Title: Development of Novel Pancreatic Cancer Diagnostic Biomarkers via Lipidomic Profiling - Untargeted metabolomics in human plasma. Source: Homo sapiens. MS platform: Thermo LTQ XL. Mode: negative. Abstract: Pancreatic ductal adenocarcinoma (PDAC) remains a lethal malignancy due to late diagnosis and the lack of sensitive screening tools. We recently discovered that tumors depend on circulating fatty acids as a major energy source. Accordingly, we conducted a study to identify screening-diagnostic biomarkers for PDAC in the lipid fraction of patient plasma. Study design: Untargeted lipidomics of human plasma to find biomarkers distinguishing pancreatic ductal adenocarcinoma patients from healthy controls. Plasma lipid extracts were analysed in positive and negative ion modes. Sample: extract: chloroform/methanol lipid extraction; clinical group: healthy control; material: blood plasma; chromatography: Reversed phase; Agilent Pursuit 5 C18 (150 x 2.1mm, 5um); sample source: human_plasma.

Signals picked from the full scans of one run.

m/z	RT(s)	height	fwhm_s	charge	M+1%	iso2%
91.0	12	8.8e5	8	-	-	-
89.0	12	6.9e4	11	-	-	-
91.0	27	5.2e5	3	-	-	-
169.0	28	6.7e4	31	-	-	-
91.0	34	7.7e5	3	-	-	-
250.1	38	6.7e4	31	-	-	-
91.0	45	1.4e6	4	-	-	-
89.0	45	8.4e4	45	-	-	-
187.1	45	6.9e4	28	-	-	-
201.1	45	6.6e4	11	-	-	-
91.0	51	7.9e5	8	-	-	-
145.1	52	5.2e4	4	-	-	-
250.1	52	5.1e4	7	-	-	-
187.1	61	6.9e4	7	-	-	-
162.8	63	5.7e5	2	-	-	-
160.8	63	5.5e5	3	-	-	-
94.9	65	1.8e6	7	-	-	-
150.9	65	1.8e6	4	-	-	-
152.9	65	1.7e6	4	-	-	-
92.9	65	1.5e6	8	-	-	-
268.8	65	1.2e6	3	-	-	-
210.8	65	9.8e5	4	-	-	-
266.8	65	8.1e5	3	-	-	-
208.8	65	7.6e5	4	-	-	-
270.8	65	7.5e5	3	-	-	-
81.0	65	6.0e5	3	-	-	-
154.9	65	5.8e5	3	-	-	-
212.8	65	5.0e5	3	-	-	-
96.9	65	3.3e5	2	-	-	-
215.0	66	3.5e6	10	-	-	-
217.0	66	1.1e6	11	-	-	-
218.9	66	3.9e5	6	-	-	-
220.9	66	3.5e5	6	-	-	-
91.0	69	1.1e6	10	-	-	-
105.0	70	6.7e5	12	-	-	-
225.1	71	1.4e6	11	-	-	-
228.9	71	4.4e5	11	-	-	-
230.9	71	2.7e5	8	-	-	-
170.9	71	5.3e5	11	-	-	-
103.0	72	1.9e6	12	-	-	-
296.9	73	2.4e5	5	-	-	-
113.0	73	3.5e6	8	-	-	-
181.0	73	6.7e5	6	-	-	-
238.9	73	6.4e5	7	-	-	-
249.0	73	5.9e5	5	-	-	-
306.9	73	3.0e5	4	-	-	-
129.0	73	2.5e5	5	-	-	-
179.1	74	1.6e6	11	-	-	-
209.1	75	4.1e5	10	-	-	-
157.0	76	3.6e5	6	-	-	-
147.0	77	3.5e5	4	-	-	-
89.0	77	4.0e5	12	-	-	-
167.0	79	2.3e5	5	-	-	-
152.9	80	4.7e5	18	-	-	-
268.9	80	2.8e5	13	-	-	-
210.8	80	2.7e5	12	-	-	-
270.8	80	2.0e5	3	-	-	-
266.8	80	1.8e5	3	-	-	-
150.9	81	4.6e5	20	-	-	-
367.2	82	6.7e5	3	-	-	-
108.9	82	1.5e5	4	-	-	-
129.1	82	6.9e5	5	-	-	-
162.8	84	6.8e5	22	-	-	-
171.1	84	2.9e5	5	-	-	-
160.8	86	7.1e5	22	-	-	-
197.8	86	5.9e5	20	-	-	-
195.8	86	4.5e5	19	-	-	-
199.8	86	2.9e5	19	-	-	-
164.8	86	2.2e5	20	-	-	-
369.2	87	3.2e5	8	-	-	-
242.2	96	2.7e5	6	-	-	-
154.9	98	1.5e5	13	-	-	-
420.2	104	4.9e6	10	1	23	-
410.2	104	4.8e6	13	1	21	-
412.2	104	1.5e6	13	1	21	-
374.2	104	5.2e5	11	-	-	-
91.0	107	1.1e6	11	-	-	-
239.1	109	3.5e5	8	-	-	-
199.8	112	1.9e5	24	-	-	-
150.9	113	2.1e5	13	-	-	-
152.9	118	2.0e5	15	-	-	-
236.1	123	3.3e5	10	-	-	-
293.2	125	6.6e6	10	1	18	-
329.2	125	2.5e6	9	1	17	-
331.1	125	7.8e5	9	-	-	-
351.1	125	7.2e5	10	-	-	-
191.1	125	3.3e5	9	-	-	-
361.2	125	2.5e5	9	-	-	-
353.1	125	2.3e5	9	-	-	-
221.2	125	1.9e5	6	-	-	-
239.1	125	4.1e5	10	-	-	-
219.8	133	1.7e5	15	-	-	-
344.0	133	1.3e5	40	-	-	-
91.0	135	2.7e6	3	-	-	-
257.8	135	3.1e5	16	-	-	-
255.8	135	3.0e5	16	-	-	-
164.9	135	2.7e5	43	-	-	-
150.9	135	2.1e5	20	-	-	-
152.9	135	2.0e5	20	-	-	-
105.0	135	1.8e5	52	-	-	-
213.0	135	1.7e5	23	-	-	-
420.2	135	1.4e5	13	-	-	-
154.9	135	1.3e5	24	-	-	-
221.8	135	1.1e5	13	-	-	-
259.8	135	1.1e5	4	-	-	-
187.1	141	8.2e4	50	-	-	-
267.1	148	1.2e5	6	-	-	-
213.1	148	7.5e4	3	-	-	-
119.9	148	6.5e4	15	-	-	-
265.1	159	7.2e4	7	-	-	-
169.0	160	4.9e4	9	-	-	-
113.0	163	1.1e6	98	-	-	-
233.2	163	2.3e5	8	-	-	-
201.1	163	8.0e4	39	-	-	-
253.1	163	6.5e4	3	-	-	-
175.0	166	2.6e5	60	-	-	-
242.9	166	9.1e4	37	-	-	-
238.9	166	8.5e4	35	-	-	-
159.0	168	6.1e4	25	-	-	-
215.2	170	1.1e5	25	-	-	-
239.2	171	9.6e4	5	-	-	-
249.0	174	8.3e4	25	-	-	-
239.1	177	2.9e5	7	-	-	-
311.2	178	1.5e5	13	-	-	-
443.3	185	1.5e5	5	-	-	-
391.3	187	5.5e6	7	1	26	3
427.3	187	1.6e6	7	1	23	-
429.3	187	4.9e5	6	1	24	-
454.3	187	1.8e5	6	-	-	-
459.3	188	2.6e5	9	-	-	-
449.3	188	2.3e5	8	-	-	-
243.2	190	1.0e5	41	-	-	-
325.2	192	1.9e5	11	-	-	-
170.9	192	7.2e4	8	-	-	-
241.2	192	1.5e5	7	-	-	-
250.1	195	9.5e5	6	1	16	-
181.0	196	1.5e5	90	-	-	-
105.0	196	8.1e4	22	-	-	-
213.0	196	7.5e4	33	-	-	-
243.2	200	1.4e5	12	-	-	-
313.1	201	2.8e5	5	-	-	-
315.1	201	9.7e4	3	-	-	-
323.2	202	3.5e5	5	-	-	-
277.2	202	9.5e4	3	-	-	-
267.2	203	6.5e4	2	-	-	-
339.2	206	2.1e5	9	-	-	-
297.2	206	1.3e5	10	-	-	-
170.9	206	5.9e4	5	-	-	-
238.9	206	5.9e4	6	-	-	-
229.2	206	1.3e5	86	-	-	-
243.2	209	1.9e5	23	-	-	-
512.3	213	2.3e5	5	-	-	-
586.3	214	1.9e5	5	-	-	-
215.2	214	8.5e4	52	-	-	-
145.1	215	5.8e4	16	-	-	-
257.2	215	2.0e5	50	-	-	-
187.1	215	9.2e4	28	-	-	-
159.1	215	6.5e4	12	-	-	-
283.2	215	6.0e4	8	-	-	-
378.2	221	1.4e5	5	-	-	-
269.2	221	8.7e4	14	-	-	-
473.3	222	4.3e5	6	1	31	-
538.3	222	2.8e5	6	1	31	-
271.2	224	2.3e5	49	-	-	-
565.3	224	1.1e5	2	-	-	-
213.0	224	6.8e4	5	-	-	-
249.1	226	2.6e5	5	-	-	-
612.3	228	1.5e5	4	-	-	-
159.1	229	5.8e4	6	-	-	-
524.3	229	2.7e5	5	-	-	-
588.3	229	2.4e5	5	-	-	-
500.3	231	2.4e5	5	-	-	-
295.2	231	1.4e5	5	-	-	-
564.3	231	1.6e6	6	1	28	-
554.3	231	1.4e5	5	-	-	-
476.3	233	3.7e5	5	1	24	-
285.2	234	2.8e5	32	-	-	-
379.2	237	1.3e5	4	-	-	-
590.3	241	8.1e4	2	-	-	-
566.3	241	6.6e4	2	-	-	-
159.1	241	6.0e4	10	-	-	-
540.3	244	2.9e6	6	1	26	4
452.3	246	1.5e5	5	-	-	-
530.3	246	1.6e5	8	-	-	-
313.3	248	2.1e5	4	-	-	-
297.2	250	2.0e5	5	-	-	-
566.3	250	7.8e5	5	1	30	-
173.1	250	1.8e5	8	-	-	-
187.1	250	1.2e5	9	-	-	-
478.3	250	9.7e4	2	-	-	-
556.3	250	8.1e4	2	-	-	-
339.3	250	7.7e4	18	-	-	-
145.1	250	7.5e4	6	-	-	-
229.2	251	1.1e5	22	-	-	-
243.2	251	9.4e4	22	-	-	-
201.1	251	8.8e4	16	-	-	-
325.3	251	8.2e4	17	-	-	-
311.3	251	7.2e4	17	-	-	-
353.3	251	7.2e4	14	-	-	-
215.2	251	7.2e4	17	-	-	-
301.2	251	1.9e5	3	-	-	-
271.2	253	7.4e5	5	1	18	-
436.3	256	7.7e4	2	-	-	-
314.3	256	5.6e4	7	-	-	-
187.1	257	7.9e4	12	-	-	-
360.3	259	6.0e4	3	-	-	-
103.0	260	1.1e5	16	-	-	-
249.0	261	8.1e4	8	-	-	-
465.3	262	9.6e4	7	-	-	-
391.3	263	8.8e4	2	-	-	-
327.2	264	1.5e6	4	1	26	-
363.2	264	6.9e5	4	1	22	-
365.2	264	2.1e5	4	-	-	-
395.2	264	1.5e5	3	-	-	-
735.6	264	8.5e4	3	-	-	-
659.5	266	1.5e5	8	-	-	-
187.1	266	7.1e4	7	-	-	-
303.2	267	2.1e5	4	-	-	-
349.3	269	8.9e5	4	1	19	-
113.0	269	6.0e5	23	-	-	-
351.3	269	2.7e5	4	-	-	-
391.3	269	2.2e5	4	-	-	-
181.0	269	1.2e5	17	-	-	-
479.4	269	1.1e5	6	-	-	-
359.3	270	2.2e5	4	-	-	-
279.2	271	7.6e5	3	1	19	-
327.3	271	4.0e5	6	-	-	-
313.3	271	3.8e5	6	-	-	-
299.3	271	3.0e5	5	-	-	-
339.3	271	1.2e5	10	-	-	-
367.3	271	1.0e5	3	-	-	-
341.3	272	4.1e5	11	1	22	-
480.3	272	1.7e5	4	-	-	-
329.2	273	1.4e5	4	-	-	-
568.4	273	8.8e5	6	1	28	-
173.1	276	1.4e5	11	-	-	-
243.2	276	7.9e4	12	-	-	-
91.0	276	6.8e4	9	-	-	-
187.1	276	9.7e4	8	-	-	-
229.2	276	9.5e4	11	-	-	-
201.1	276	9.0e4	9	-	-	-
257.2	276	8.4e4	12	-	-	-
465.3	277	1.3e6	7	1	28	-
187.1	277	7.1e4	11	-	-	-
493.4	277	7.0e4	6	-	-	-
215.2	277	7.0e4	8	-	-	-
505.3	277	6.5e4	2	-	-	-
103.0	280	7.5e4	5	-	-	-
299.3	281	3.1e5	6	-	-	-
479.3	282	1.4e5	6	-	-	-
441.4	285	9.2e4	2	-	-	-
339.3	285	1.1e5	9	-	-	-
395.3	285	8.7e4	10	-	-	-
113.0	286	8.2e5	17	-	-	-
355.3	286	4.2e5	11	1	20	-
255.2	286	3.8e5	3	-	-	-
369.3	286	3.1e5	5	-	-	-
313.3	286	2.0e5	14	-	-	-
325.3	286	1.3e5	5	-	-	-
381.3	286	1.2e5	10	-	-	-
367.3	286	1.1e5	10	-	-	-
327.3	287	4.4e5	7	1	20	-
181.0	287	1.9e5	14	-	-	-
249.0	287	1.4e5	13	-	-	-
342.3	287	9.0e4	9	-	-	-
281.2	290	1.3e6	3	1	18	-
341.3	290	4.1e5	11	-	-	-
369.3	290	3.3e5	8	-	-	-
317.2	290	1.9e5	5	-	-	-
473.3	290	1.5e5	2	-	-	-
409.4	290	1.1e5	3	-	-	-
493.3	291	2.3e5	7	-	-	-
383.4	291	2.1e5	13	-	-	-
353.3	291	1.3e5	10	-	-	-
397.4	291	1.3e5	9	-	-	-
297.2	291	1.2e5	3	-	-	-
425.4	291	1.1e5	4	-	-	-
334.3	293	1.0e5	2	-	-	-
393.3	294	1.9e5	4	-	-	-
285.2	294	7.4e4	5	-	-	-
271.2	294	6.3e4	19	-	-	-
187.1	295	8.5e4	6	-	-	-
257.2	295	7.8e4	23	-	-	-
229.2	295	8.4e4	17	-	-	-
201.1	295	7.4e4	22	-	-	-
404.3	298	1.6e5	5	-	-	-
377.3	299	1.2e6	5	1	21	-
379.3	299	3.8e5	5	1	22	-
387.3	299	2.0e5	5	-	-	-
564.3	301	3.4e5	4	1	34	-
346.2	301	3.1e5	5	-	-	-
215.1	302	5.8e4	16	-	-	-
173.1	304	1.2e5	16	-	-	-
103.0	304	9.5e4	17	-	-	-
250.1	304	5.1e4	12	-	-	-
187.1	307	7.5e4	13	-	-	-
201.1	307	6.9e4	11	-	-	-
447.4	307	5.3e4	3	-	-	-
173.1	313	9.0e4	6	-	-	-
229.2	313	7.6e4	7	-	-	-
243.2	313	7.2e4	12	-	-	-
249.0	316	4.9e4	5	-	-	-
419.3	316	4.3e4	9	-	-	-
283.3	318	1.7e5	4	-	-	-
319.2	318	8.5e4	3	-	-	-
381.3	320	5.3e4	5	-	-	-
372.3	320	1.7e5	4	-	-	-
397.4	320	1.5e5	17	-	-	-
455.4	320	1.4e5	4	-	-	-
501.4	320	1.3e5	4	-	-	-
411.4	320	1.1e5	15	-	-	-
139.0	320	8.7e4	52	-	-	-
341.3	320	8.5e4	22	-	-	-
313.3	320	7.6e4	30	-	-	-
425.4	320	5.4e4	10	-	-	-
353.3	321	9.6e4	5	-	-	-
173.1	323	7.4e4	9	-	-	-
229.2	323	1.1e5	8	-	-	-
257.2	324	9.5e4	11	-	-	-
243.2	324	9.4e4	9	-	-	-
173.1	324	1.3e5	8	-	-	-
201.1	324	8.5e4	5	-	-	-
215.2	324	6.9e4	5	-	-	-
187.1	325	9.4e4	5	-	-	-
271.2	325	8.7e4	18	-	-	-
369.3	327	1.8e5	16	-	-	-
285.2	327	8.2e4	31	-	-	-
299.3	327	7.8e4	29	-	-	-
243.2	327	1.0e5	13	-	-	-
215.1	327	7.8e4	12	-	-	-
201.1	327	7.3e4	13	-	-	-
187.1	328	1.1e5	12	-	-	-
117.0	328	5.2e4	5	-	-	-
405.3	328	1.2e5	5	-	-	-
419.3	328	9.7e4	5	-	-	-
433.3	328	8.4e4	7	-	-	-
447.4	328	8.2e4	5	-	-	-
165.0	328	6.9e4	25	-	-	-
391.3	328	6.7e4	5	-	-	-
885.5	333	1.1e5	11	1	52	-
257.2	341	4.8e4	13	-	-	-
117.0	344	3.7e4	18	-	-	-
285.2	349	4.9e4	4	-	-	-
381.3	349	4.7e4	4	-	-	-
425.4	349	4.0e4	32	-	-	-
159.1	350	3.2e4	7	-	-	-
103.0	355	4.3e4	9	-	-	-
257.2	356	5.6e4	14	-	-	-
181.0	356	5.4e4	19	-	-	-
355.3	357	3.2e4	4	-	-	-
257.2	360	6.3e4	22	-	-	-
173.1	361	1.1e5	30	-	-	-
201.1	361	7.7e4	34	-	-	-
271.2	361	5.6e4	51	-	-	-
327.3	361	4.0e4	48	-	-	-
341.3	361	3.4e4	31	-	-	-
719.5	362	1.4e5	7	1	42	-
643.6	365	4.7e4	3	-	-	-
369.3	365	3.2e4	3	-	-	-
173.1	366	1.1e5	9	-	-	-
215.2	366	5.1e4	46	-	-	-
745.5	369	1.8e5	8	1	42	-
187.1	374	7.8e4	66	-	-	-
201.1	374	6.9e4	21	-	-	-
293.2	374	3.7e4	43	-	-	-
229.2	374	7.2e4	17	-	-	-
159.1	374	4.5e4	42	-	-	-
215.2	376	5.6e4	19	-	-	-
355.3	376	3.0e4	6	-	-	-
181.0	377	2.9e4	7	-	-	-
173.1	381	9.8e4	4	-	-	-
131.1	384	2.2e4	18	-	-	-
173.1	384	1.2e5	15	-	-	-
455.4	384	5.2e4	5	-	-	-
145.1	384	4.4e4	39	-	-	-
733.5	384	4.1e4	7	-	-	-
138.0	387	3.2e4	33	-	-	-
383.4	388	2.6e4	4	-	-	-
800.5	388	2.4e4	3	-	-	-
239.1	390	1.8e4	12	-	-	-
251.1	391	1.8e4	14	-	-	-
250.1	393	1.3e5	42	-	-	-
824.5	393	8.5e4	8	1	47	-
169.0	396	2.4e4	38	-	-	-
826.6	398	3.3e4	5	-	-	-
800.5	398	2.4e4	4	-	-	-
747.6	402	2.7e5	8	1	46	11
737.5	403	1.4e4	6	-	-	-
353.3	405	1.1e4	5	-	-	-
850.6	409	7.9e4	8	1	49	17
762.5	412	1.3e4	4	-	-	-
425.4	412	1.0e4	4	-	-	-
239.1	413	1.7e4	18	-	-	-
313.3	413	1.2e4	9	-	-	-
773.6	414	1.8e4	6	-	-	-
776.5	415	1.4e4	3	-	-	-
187.1	415	2.2e4	19	-	-	-
582.5	416	1.7e4	4	-	-	-
826.6	417	8.9e4	8	1	52	14
852.6	423	8.8e3	4	-	-	-
